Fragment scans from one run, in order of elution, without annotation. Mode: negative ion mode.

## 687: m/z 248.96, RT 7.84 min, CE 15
90.99 41 / 180.86 68 / 180.91 54 / 184.88 68 / 199.86 49 / 203.86 73 / 218.03 100 / 225.15 92

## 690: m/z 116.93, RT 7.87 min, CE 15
50.28 8 / 50.74 7 / 75.54 11 / 81.72 6 / 89.81 5 / 89.86 6 / 95.64 7 / 96.67 8 / 98.83 10 / 98.96 11 / 99.93 100 / 100.02 6 / 113.75 6 / 116.93 13

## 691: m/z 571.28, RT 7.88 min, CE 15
78.96 4 / 140.98 3 / 153.00 35 / 153.16 4 / 158.93 3 / 241.01 24 / 255.23 77 / 256.24 5 / 269.12 4 / 300.81 3 / 315.04 13 / 316.05 3 / 391.22 3 / 571.28 100

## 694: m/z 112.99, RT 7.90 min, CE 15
70.28 6 / 97.93 30 / 99.93 100

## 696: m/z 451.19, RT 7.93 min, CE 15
86.50 12 / 127.83 12 / 135.76 18 / 143.49 11 / 144.56 12 / 169.74 14 / 179.31 11 / 224.55 22 / 227.13 12 / 278.49 15 / 298.24 11 / 316.09 12 / 429.65 18 / 451.19 100

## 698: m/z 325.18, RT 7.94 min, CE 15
55.01 5 / 99.92 3 / 102.93 11 / 116.93 3 / 119.05 12 / 146.94 7 / 171.88 5 / 183.01 46 / 184.01 5 / 225.04 3 / 232.41 5 / 253.08 4 / 288.73 4 / 325.18 100

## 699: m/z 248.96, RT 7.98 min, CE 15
55.07 25 / 64.56 55 / 64.97 36 / 81.86 45 / 144.69 42 / 159.89 27 / 160.89 27 / 196.05 44 / 209.15 100 / 216.55 27 / 231.04 29 / 232.83 47 / 234.05 78

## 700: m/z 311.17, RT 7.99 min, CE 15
54.49 12 / 79.96 7 / 119.05 11 / 170.01 10 / 174.96 9 / 183.01 100 / 184.02 26 / 197.03 44 / 199.85 9 / 205.07 10 / 212.06 14 / 247.82 18 / 248.87 6 / 311.16 77

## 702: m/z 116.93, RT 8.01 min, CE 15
50.16 10 / 50.25 7 / 51.47 8 / 51.59 9 / 65.52 9 / 68.67 8 / 69.45 8 / 73.82 10 / 83.05 27 / 95.83 9 / 99.93 100 / 100.12 9 / 100.93 8 / 116.93 52

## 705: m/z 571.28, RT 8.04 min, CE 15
68.53 6 / 153.00 19 / 223.00 6 / 241.01 10 / 255.23 34 / 256.23 8 / 315.05 5 / 339.02 3 / 441.09 4 / 444.19 3 / 476.20 4 / 525.39 4 / 571.28 100 / 571.34 5

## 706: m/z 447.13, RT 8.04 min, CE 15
99.92 2 / 116.93 4 / 149.00 7 / 149.01 6 / 152.92 5 / 154.91 2 / 183.14 2 / 183.89 3 / 227.13 15 / 232.83 4 / 379.21 2 / 381.23 6 / 381.66 3 / 447.13 100

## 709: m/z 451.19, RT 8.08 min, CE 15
112.99 38 / 127.11 15 / 129.13 7 / 155.15 7 / 181.91 8 / 227.13 43 / 228.13 10 / 264.06 8 / 270.88 8 / 321.07 9 / 365.12 7 / 408.98 7 / 451.19 100 / 451.28 8

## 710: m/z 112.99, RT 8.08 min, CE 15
68.74 18 / 97.93 10 / 99.93 100 / 100.46 8

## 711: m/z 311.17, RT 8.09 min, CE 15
79.96 4 / 103.78 6 / 117.03 4 / 120.05 5 / 127.46 4 / 133.07 5 / 156.70 7 / 183.01 37 / 184.02 7 / 197.03 5 / 199.85 4 / 238.39 4 / 295.22 6 / 311.17 100

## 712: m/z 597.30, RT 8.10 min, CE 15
96.97 4 / 116.93 4 / 152.99 21 / 217.05 6 / 241.01 6 / 281.25 62 / 283.26 9 / 291.18 7 / 293.76 5 / 301.81 5 / 315.05 14 / 415.30 5 / 420.26 4 / 597.29 100

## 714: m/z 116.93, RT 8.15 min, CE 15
52.20 8 / 61.25 22 / 62.60 9 / 73.88 25 / 89.30 8 / 89.40 7 / 93.43 8 / 96.61 8 / 98.75 8 / 99.93 100 / 100.93 21 / 106.34 7 / 110.93 7 / 116.93 52

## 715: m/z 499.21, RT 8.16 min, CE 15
92.93 56 / 99.01 40 / 100.93 46 / 115.00 46 / 116.93 70 / 124.01 41 / 125.01 43 / 238.84 52 / 294.83 100 / 296.83 49 / 301.81 59 / 362.78 67 / 455.34 65 / 499.30 40

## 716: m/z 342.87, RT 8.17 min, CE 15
53.49 12 / 115.92 14 / 152.95 13 / 159.01 15 / 206.83 21 / 206.90 44 / 206.98 15 / 207.00 19 / 231.17 15 / 295.09 14 / 311.30 14 / 315.25 100 / 316.26 30 / 343.23 13

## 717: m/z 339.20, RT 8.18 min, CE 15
119.05 13 / 134.07 5 / 138.91 4 / 183.01 62 / 184.02 14 / 185.02 5 / 197.03 4 / 216.99 7 / 225.06 11 / 279.23 5 / 295.33 4 / 297.24 4 / 315.25 10 / 339.20 100

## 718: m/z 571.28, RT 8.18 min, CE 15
153.00 25 / 241.01 14 / 242.16 7 / 255.23 47 / 255.24 7 / 315.05 15 / 366.78 7 / 391.23 8 / 449.24 7 / 454.95 6 / 481.21 6 / 485.16 8 / 571.28 100 / 571.34 14

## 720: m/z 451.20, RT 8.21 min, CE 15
59.41 10 / 80.96 11 / 129.13 12 / 183.14 26 / 224.82 15 / 227.13 44 / 246.70 13 / 260.00 15 / 268.87 12 / 320.42 16 / 423.18 11 / 444.27 12 / 451.07 11 / 451.19 100

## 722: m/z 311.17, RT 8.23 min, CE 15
86.98 4 / 113.10 4 / 121.17 3 / 183.01 62 / 184.02 3 / 197.02 7 / 197.03 6 / 198.03 3 / 198.04 5 / 199.02 5 / 207.07 3 / 254.09 8 / 297.25 4 / 311.17 100

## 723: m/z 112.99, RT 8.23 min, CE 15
60.17 9 / 61.05 8 / 68.38 5 / 83.91 11 / 97.93 16 / 99.93 100 / 100.02 7 / 100.03 5 / 100.09 7 / 112.75 10

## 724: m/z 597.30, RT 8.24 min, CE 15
96.97 5 / 117.93 4 / 153.00 16 / 174.96 5 / 219.78 4 / 230.74 6 / 241.01 18 / 281.25 75 / 283.12 4 / 283.26 8 / 315.05 26 / 328.90 9 / 376.35 4 / 597.30 100

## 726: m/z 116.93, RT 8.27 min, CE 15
50.25 10 / 50.31 7 / 51.78 7 / 80.10 8 / 80.20 7 / 84.71 10 / 88.31 10 / 94.46 8 / 95.98 13 / 97.24 7 / 99.93 100 / 100.17 8 / 103.00 7 / 116.93 91

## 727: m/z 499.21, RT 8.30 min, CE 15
129.07 35 / 158.66 41 / 177.90 43 / 191.48 34 / 255.49 38 / 281.24 35 / 316.78 67 / 394.72 45 / 416.16 57 / 426.82 54 / 440.11 68 / 455.34 46 / 473.09 100 / 473.21 52

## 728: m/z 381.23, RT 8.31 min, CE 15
54.25 2 / 98.96 2 / 152.99 2 / 184.40 3 / 185.45 4 / 189.85 4 / 198.86 3 / 201.32 3 / 238.40 3 / 239.06 2 / 268.04 4 / 365.88 4 / 371.14 4 / 381.23 100

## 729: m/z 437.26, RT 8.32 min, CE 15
78.96 18 / 79.18 12 / 150.98 8 / 153.00 100 / 215.09 9 / 277.22 10 / 280.23 11 / 300.81 8 / 313.24 10 / 357.14 11 / 391.22 15 / 395.25 12 / 437.22 8 / 437.30 20

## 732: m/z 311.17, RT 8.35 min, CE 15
51.84 3 / 80.78 3 / 83.02 2 / 83.61 2 / 86.16 3 / 103.52 3 / 106.39 4 / 119.05 5 / 183.01 64 / 184.02 6 / 185.01 4 / 288.58 3 / 303.89 3 / 311.17 100

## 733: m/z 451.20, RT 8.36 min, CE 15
80.96 11 / 84.02 7 / 105.13 5 / 146.07 4 / 159.44 4 / 180.97 4 / 183.14 7 / 183.14 6 / 227.13 45 / 228.13 4 / 277.07 4 / 369.23 4 / 425.98 4 / 451.19 100

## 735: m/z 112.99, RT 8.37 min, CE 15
57.07 3 / 91.66 11 / 97.93 19 / 99.93 100 / 100.00 4 / 100.04 4 / 100.18 5 / 103.81 7 / 109.34 3

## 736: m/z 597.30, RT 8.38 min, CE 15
101.64 7 / 152.99 17 / 154.00 6 / 193.03 6 / 223.00 6 / 257.85 7 / 281.25 55 / 282.25 14 / 283.26 22 / 307.14 7 / 328.90 8 / 414.91 6 / 416.81 8 / 597.29 100

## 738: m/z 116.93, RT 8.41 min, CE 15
55.58 7 / 58.77 5 / 88.85 6 / 91.47 6 / 92.76 8 / 94.54 5 / 96.15 6 / 97.06 6 / 99.93 100 / 100.92 25 / 102.07 9 / 108.27 6 / 110.95 9 / 116.93 84

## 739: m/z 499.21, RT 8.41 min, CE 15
98.48 48 / 146.07 41 / 157.05 63 / 257.85 100 / 284.54 68 / 287.67 48 / 318.87 51 / 318.91 53 / 327.00 42 / 422.98 48 / 455.34 49 / 484.35 44 / 499.17 88 / 499.24 41

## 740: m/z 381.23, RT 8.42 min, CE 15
96.96 9 / 99.92 4 / 99.93 4 / 181.87 5 / 184.01 4 / 203.01 3 / 209.20 5 / 221.91 6 / 295.12 5 / 313.17 5 / 314.74 6 / 326.18 3 / 381.23 100 / 381.31 3

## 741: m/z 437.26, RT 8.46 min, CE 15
61.41 18 / 96.97 12 / 99.93 22 / 153.00 100 / 155.00 18 / 255.23 23 / 256.24 47 / 256.78 17 / 333.28 14 / 358.99 30 / 395.28 18 / 437.21 21 / 437.25 32 / 437.30 27

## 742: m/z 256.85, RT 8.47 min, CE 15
99.93 32 / 116.93 100 / 117.93 16 / 149.91 5 / 156.68 15 / 167.86 4 / 200.05 5 / 257.00 9 / 257.10 8 / 257.17 3

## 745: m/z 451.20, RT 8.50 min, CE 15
152.37 9 / 153.00 8 / 159.10 32 / 181.98 11 / 199.85 8 / 215.99 14 / 226.99 7 / 227.13 85 / 229.13 17 / 304.61 14 / 369.22 13 / 370.06 10 / 397.33 8 / 451.20 100

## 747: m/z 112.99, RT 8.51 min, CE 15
64.09 4 / 97.93 6 / 98.12 6 / 99.93 100 / 100.12 7

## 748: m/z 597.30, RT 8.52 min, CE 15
78.96 12 / 153.00 24 / 166.93 6 / 241.01 31 / 281.25 21 / 281.25 10 / 283.26 21 / 300.15 8 / 370.10 6 / 437.26 5 / 474.70 5 / 537.24 5 / 552.73 5 / 597.30 100

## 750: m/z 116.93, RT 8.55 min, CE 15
50.08 7 / 56.30 9 / 61.66 13 / 64.92 7 / 82.69 6 / 87.14 6 / 89.97 7 / 90.48 7 / 91.72 7 / 99.93 100 / 100.38 8 / 100.93 21 / 107.32 6 / 116.93 66

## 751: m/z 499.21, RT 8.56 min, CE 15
63.06 52 / 96.05 65 / 174.17 48 / 190.82 61 / 196.87 93 / 205.02 51 / 255.23 100 / 300.81 51 / 302.81 58 / 315.69 55 / 373.69 100 / 417.05 80 / 434.73 72 / 455.35 47

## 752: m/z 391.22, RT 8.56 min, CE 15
83.93 3 / 116.93 4 / 146.94 8 / 192.84 3 / 237.76 3 / 251.05 3 / 253.08 3 / 253.97 3 / 255.23 100 / 256.23 13 / 325.18 9 / 348.75 2 / 351.31 3 / 355.32 3

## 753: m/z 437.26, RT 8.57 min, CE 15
153.00 90 / 154.00 17 / 255.23 52 / 256.24 29 / 272.62 19 / 283.26 21 / 297.24 35 / 307.16 28 / 311.17 20 / 315.26 93 / 395.31 51 / 437.22 24 / 437.26 100 / 437.31 26

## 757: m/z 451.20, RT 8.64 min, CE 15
112.98 13 / 157.01 11 / 159.11 12 / 161.11 19 / 183.28 14 / 227.13 75 / 228.13 13 / 255.23 90 / 256.23 15 / 308.95 13 / 316.78 15 / 351.44 14 / 365.22 14 / 451.20 100

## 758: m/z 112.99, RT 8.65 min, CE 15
63.32 4 / 63.39 5 / 84.03 13 / 89.02 5 / 99.93 100 / 100.93 17

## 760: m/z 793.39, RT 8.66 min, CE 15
274.88 12 / 352.84 11 / 437.77 12 / 490.69 14 / 631.38 85 / 632.38 32 / 663.02 13 / 673.39 52 / 674.38 14 / 674.40 29 / 684.52 11 / 694.18 14 / 793.37 26 / 793.39 100

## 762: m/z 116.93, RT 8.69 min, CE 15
57.97 7 / 58.31 6 / 61.50 6 / 62.03 7 / 63.80 6 / 73.28 6 / 75.65 9 / 80.34 5 / 80.41 6 / 99.93 100 / 100.93 12 / 104.02 11 / 116.93 36 / 116.93 10

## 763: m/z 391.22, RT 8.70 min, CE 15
102.95 7 / 149.54 5 / 174.95 5 / 182.02 6 / 202.76 5 / 208.83 5 / 213.85 5 / 234.85 5 / 255.23 100 / 256.23 15 / 256.24 5 / 324.72 10 / 325.18 10 / 391.23 6

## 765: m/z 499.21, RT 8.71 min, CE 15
234.83 39 / 271.26 38 / 277.97 40 / 300.81 50 / 316.78 55 / 322.91 40 / 364.41 100 / 419.02 46 / 433.23 37 / 434.23 63 / 435.24 38 / 455.35 47 / 457.10 42 / 499.31 39

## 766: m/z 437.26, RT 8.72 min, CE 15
78.96 42 / 79.11 28 / 82.96 32 / 152.99 33 / 153.00 47 / 154.00 43 / 200.01 46 / 255.23 37 / 309.19 30 / 383.25 52 / 408.07 30 / 437.18 51 / 437.21 37 / 437.26 100

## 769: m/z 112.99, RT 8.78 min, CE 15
53.07 8 / 56.45 6 / 68.01 9 / 99.92 100 / 100.27 5 / 102.02 7

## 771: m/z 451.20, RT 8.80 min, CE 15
80.97 39 / 121.03 33 / 153.00 29 / 166.96 39 / 183.14 44 / 206.90 22 / 215.92 27 / 227.13 67 / 228.13 44 / 255.23 23 / 257.10 25 / 314.09 22 / 325.00 32 / 451.19 100

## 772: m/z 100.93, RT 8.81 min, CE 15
61.04 31 / 83.04 100 / 83.93 40 / 100.93 100

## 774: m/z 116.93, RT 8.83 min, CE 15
59.00 6 / 70.22 5 / 73.57 11 / 73.78 6 / 92.86 6 / 97.45 7 / 99.12 5 / 99.93 100 / 100.92 16 / 101.92 8 / 101.92 10 / 107.00 9 / 113.41 5 / 116.93 42

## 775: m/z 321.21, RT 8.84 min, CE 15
51.34 6 / 63.08 5 / 72.09 6 / 96.96 13 / 117.93 6 / 163.91 8 / 165.90 7 / 183.01 35 / 197.03 15 / 197.78 7 / 222.71 6 / 226.67 5 / 282.05 9 / 321.21 100

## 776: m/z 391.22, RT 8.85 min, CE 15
116.93 11 / 153.00 7 / 194.84 5 / 255.23 100 / 256.23 31 / 311.16 8 / 315.92 5 / 326.05 5 / 333.09 4 / 365.12 4 / 376.11 7 / 376.24 4 / 377.14 8 / 391.23 7

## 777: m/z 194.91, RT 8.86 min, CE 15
57.38 11 / 68.58 7 / 68.86 8 / 82.09 12 / 116.93 11 / 119.92 12 / 159.89 100 / 160.14 12 / 160.23 19 / 160.89 7 / 176.90 72 / 177.90 9 / 178.89 14 / 179.90 24

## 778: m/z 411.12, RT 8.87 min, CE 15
101.06 20 / 104.93 24 / 119.93 20 / 158.87 19 / 197.03 23 / 206.89 36 / 213.33 21 / 274.88 38 / 309.18 19 / 321.08 29 / 393.11 44 / 394.12 100 / 411.00 38 / 411.13 37

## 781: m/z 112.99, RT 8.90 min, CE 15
51.77 5 / 96.29 5 / 99.93 100 / 100.03 6 / 100.95 7

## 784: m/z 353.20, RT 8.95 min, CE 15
82.96 4 / 96.96 4 / 99.93 3 / 147.53 3 / 176.17 3 / 225.22 3 / 229.15 3 / 256.81 6 / 261.83 3 / 271.98 5 / 284.80 4 / 311.16 3 / 316.78 3 / 353.20 100

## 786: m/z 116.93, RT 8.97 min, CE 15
51.08 5 / 53.72 5 / 54.60 5 / 62.32 8 / 65.98 4 / 68.94 5 / 81.55 5 / 87.96 5 / 93.32 4 / 99.93 100 / 100.93 5 / 101.92 5 / 113.46 5 / 116.93 46

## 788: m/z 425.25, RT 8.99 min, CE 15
51.63 4 / 55.83 5 / 80.28 3 / 106.07 4 / 122.03 4 / 158.87 3 / 206.90 6 / 210.77 5 / 215.10 4 / 291.19 3 / 367.23 3 / 377.24 4 / 425.25 100 / 425.32 3

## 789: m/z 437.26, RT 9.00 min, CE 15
100.93 20 / 147.04 18 / 153.00 47 / 198.86 32 / 255.23 100 / 255.24 40 / 256.23 17 / 282.25 22 / 283.12 27 / 296.96 36 / 395.32 28 / 437.18 31 / 437.27 21 / 437.30 39

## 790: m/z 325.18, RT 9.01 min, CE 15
82.01 3 / 101.92 3 / 108.04 5 / 160.04 4 / 167.86 6 / 183.01 41 / 184.02 2 / 197.03 6 / 197.06 3 / 211.04 3 / 239.24 4 / 266.45 4 / 279.23 3 / 325.18 100

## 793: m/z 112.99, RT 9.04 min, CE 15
54.44 6 / 70.00 4 / 93.96 6 / 95.56 4 / 97.93 4 / 97.93 7 / 99.93 100 / 100.10 4 / 101.02 4 / 101.28 5 / 104.89 7

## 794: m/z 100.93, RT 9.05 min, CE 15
84.10 60 / 85.17 46 / 100.92 100

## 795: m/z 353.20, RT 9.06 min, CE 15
72.86 4 / 93.65 4 / 96.96 11 / 98.76 6 / 116.93 11 / 127.68 4 / 143.95 4 / 174.86 6 / 227.20 5 / 234.84 5 / 276.80 4 / 330.14 6 / 353.20 100 / 353.22 6

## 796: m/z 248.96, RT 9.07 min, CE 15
53.76 10 / 93.36 100 / 99.92 9 / 117.20 15 / 122.04 24 / 142.87 10 / 147.89 16 / 183.01 17

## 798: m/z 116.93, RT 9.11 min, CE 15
52.74 10 / 75.58 9 / 84.92 9 / 88.19 11 / 89.97 9 / 99.93 100 / 100.93 8 / 101.17 9 / 101.93 10 / 104.17 9 / 108.66 15 / 109.90 9 / 116.93 37 / 117.05 8

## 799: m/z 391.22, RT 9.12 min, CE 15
62.01 3 / 108.72 3 / 116.93 14 / 117.93 4 / 152.99 12 / 153.00 3 / 219.82 4 / 255.23 100 / 255.61 3 / 256.24 42 / 257.24 3 / 310.38 5 / 358.84 3 / 391.22 8

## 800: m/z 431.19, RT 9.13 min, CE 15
99.93 8 / 100.93 11 / 144.90 22 / 153.00 9 / 159.89 9 / 159.89 20 / 160.90 26 / 161.91 13 / 201.94 8 / 301.81 9 / 405.97 8 / 413.18 16 / 415.17 8 / 431.19 100

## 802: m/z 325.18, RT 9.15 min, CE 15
99.06 4 / 100.93 7 / 102.95 5 / 107.05 4 / 170.01 4 / 183.01 63 / 184.02 4 / 185.02 4 / 197.02 12 / 199.66 5 / 254.92 4 / 296.31 4 / 297.24 4 / 325.18 100

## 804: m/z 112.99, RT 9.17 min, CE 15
65.92 39 / 65.95 58 / 65.98 45 / 66.08 25 / 66.14 100 / 66.18 35 / 66.22 19 / 66.39 42 / 66.62 26 / 66.86 7 / 91.90 3 / 99.92 14 / 100.96 2 / 101.98 3

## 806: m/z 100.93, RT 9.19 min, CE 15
55.52 100 / 68.85 26 / 74.99 72 / 83.93 47 / 100.93 64 / 101.08 30

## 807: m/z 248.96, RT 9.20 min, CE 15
78.86 74 / 105.07 94 / 116.93 71 / 132.70 77 / 138.59 100 / 162.96 71 / 206.04 100 / 209.06 45 / 232.83 84

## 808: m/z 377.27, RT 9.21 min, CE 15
100.93 44 / 184.02 41 / 192.88 35 / 194.91 42 / 232.12 34 / 239.84 34 / 263.56 32 / 307.75 33 / 311.17 78 / 312.76 33 / 318.28 32 / 367.92 42 / 377.24 100 / 377.28 37

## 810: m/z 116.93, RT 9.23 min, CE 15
66.33 14 / 68.30 11 / 71.13 9 / 72.16 9 / 73.15 11 / 75.71 8 / 86.49 13 / 96.52 9 / 99.93 100 / 100.23 9 / 102.39 9 / 103.42 10 / 111.68 8 / 116.93 67

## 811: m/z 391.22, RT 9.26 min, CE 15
116.93 4 / 116.93 11 / 131.07 6 / 153.00 16 / 163.04 4 / 206.95 4 / 222.48 3 / 238.84 6 / 255.23 100 / 255.58 4 / 256.23 38 / 293.14 8 / 325.18 6 / 391.22 11

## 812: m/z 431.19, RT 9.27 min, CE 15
143.90 9 / 144.90 15 / 152.99 7 / 159.89 21 / 160.89 7 / 160.90 12 / 160.90 6 / 161.91 6 / 179.52 5 / 179.90 5 / 187.92 16 / 225.97 6 / 431.19 100 / 431.21 6

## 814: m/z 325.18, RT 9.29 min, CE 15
100.94 7 / 102.95 3 / 119.05 12 / 133.07 4 / 183.01 54 / 184.02 8 / 197.02 12 / 197.03 11 / 199.02 3 / 225.06 3 / 239.43 4 / 296.18 2 / 299.26 8 / 325.18 100

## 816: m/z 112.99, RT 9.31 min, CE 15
52.21 25 / 54.35 23 / 55.76 34 / 56.65 18 / 61.73 38 / 77.73 18 / 84.40 18 / 85.63 19 / 85.72 19 / 86.95 17 / 88.26 28 / 94.95 17 / 99.93 100 / 110.56 26

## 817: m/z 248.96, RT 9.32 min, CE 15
52.21 20 / 52.59 26 / 53.17 30 / 60.32 18 / 84.36 41 / 104.49 29 / 114.27 22 / 116.93 100 / 116.93 66 / 122.42 19 / 147.04 19 / 151.00 45 / 191.07 28 / 222.80 35

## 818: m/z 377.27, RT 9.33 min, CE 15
56.88 37 / 72.13 12 / 112.61 19 / 136.94 18 / 168.91 15 / 183.01 19 / 190.07 13 / 224.09 18 / 238.89 19 / 254.80 19 / 264.08 16 / 300.26 27 / 359.07 21 / 377.25 100

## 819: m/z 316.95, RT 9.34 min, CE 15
99.93 43 / 112.98 83 / 114.93 30 / 115.24 32 / 116.93 100 / 138.91 75 / 181.04 32 / 207.02 37 / 216.85 41 / 221.62 28 / 225.22 28 / 266.87 33 / 274.18 46 / 275.08 39

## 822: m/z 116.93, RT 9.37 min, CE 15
56.22 16 / 61.01 9 / 61.89 10 / 62.58 9 / 64.34 12 / 92.42 14 / 94.95 8 / 99.93 100 / 100.93 24 / 101.90 12 / 102.63 10 / 110.36 9 / 116.70 8 / 116.93 39

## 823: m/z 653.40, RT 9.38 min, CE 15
205.16 6 / 238.84 4 / 248.96 5 / 257.15 25 / 258.16 5 / 277.18 30 / 277.46 5 / 278.19 5 / 326.19 4 / 347.22 10 / 437.25 11 / 437.26 7 / 478.68 3 / 653.40 100

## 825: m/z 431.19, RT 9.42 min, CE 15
100.93 4 / 143.90 4 / 144.91 18 / 159.89 20 / 160.90 12 / 161.91 16 / 162.90 9 / 162.91 6 / 187.92 14 / 201.94 7 / 229.97 4 / 398.16 4 / 413.18 10 / 431.19 100

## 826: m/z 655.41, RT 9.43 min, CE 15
112.98 66 / 180.97 67 / 211.47 63 / 300.81 100 / 325.18 97 / 344.78 62 / 358.77 62 / 435.19 48 / 435.84 49 / 479.67 55 / 519.42 49 / 542.38 59 / 655.41 72 / 655.42 57

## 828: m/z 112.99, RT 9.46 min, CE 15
50.50 51 / 52.03 56 / 52.66 47 / 56.58 40 / 65.56 59 / 73.55 39 / 77.76 43 / 79.74 43 / 90.81 46 / 91.31 38 / 99.93 100 / 101.64 45 / 103.42 41 / 106.89 42

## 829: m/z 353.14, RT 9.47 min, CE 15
96.96 11 / 100.93 10 / 114.93 14 / 116.93 46 / 176.04 10 / 186.85 9 / 215.13 10 / 309.15 12 / 318.94 17 / 335.13 13 / 353.14 100 / 353.15 38 / 353.20 88 / 353.21 22

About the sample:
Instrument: Waters SYNAPT G2-S
